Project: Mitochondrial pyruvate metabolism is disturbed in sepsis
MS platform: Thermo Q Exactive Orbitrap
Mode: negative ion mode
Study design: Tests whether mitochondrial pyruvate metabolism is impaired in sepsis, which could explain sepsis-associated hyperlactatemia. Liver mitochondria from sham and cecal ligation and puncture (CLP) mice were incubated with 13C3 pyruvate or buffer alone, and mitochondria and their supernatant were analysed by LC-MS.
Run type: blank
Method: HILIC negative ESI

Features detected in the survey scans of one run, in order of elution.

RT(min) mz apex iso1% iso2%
35.29 103.920 3.4e5 - -
35.30 231.978 9.4e5 - -
35.30 235.962 3.8e5 - -
35.31 230.979 7.3e5 - -
35.31 218.959 6.1e5 - -
35.31 390.963 4.2e5 - -
35.32 232.975 1.2e7 6 -
35.32 249.977 2.9e6 - -
35.32 202.987 2.3e6 - -
35.32 291.988 1.0e6 - -
35.32 264.996 3.2e5 - -
35.34 392.963 7.8e5 - -
35.35 393.962 1.1e6 - -
35.35 268.941 3.8e5 - -
35.39 201.957 5.0e5 - -
35.45 158.939 5.5e6 - -
35.54 113.024 2.0e6 - -
35.54 141.019 3.8e5 - -
35.57 161.046 1.1e7 - -
35.63 113.024 2.4e6 - -
35.76 130.944 6.3e6 - -
35.81 116.929 6.0e6 - -
35.93 161.046 1.1e7 - -
36.04 116.929 6.9e6 - -
36.05 161.046 1.1e7 - -
36.09 130.944 6.7e6 - -
36.17 161.046 1.0e7 - -
36.17 116.929 7.4e6 - -
36.27 161.046 1.1e7 - -
36.29 116.929 8.3e6 - -
36.29 113.024 2.4e6 - -
36.29 119.035 1.5e6 - -
36.42 161.046 9.8e6 - -
36.57 161.046 1.2e7 - -
36.57 116.929 9.2e6 - -
36.57 147.030 3.3e5 - -
36.57 169.051 3.2e5 - -
36.70 161.046 9.8e6 - -
36.71 116.929 7.6e6 - -
36.72 141.019 3.4e5 - -
36.77 116.929 9.5e6 - -
36.85 161.046 1.1e7 - -
36.86 116.929 9.3e6 - -
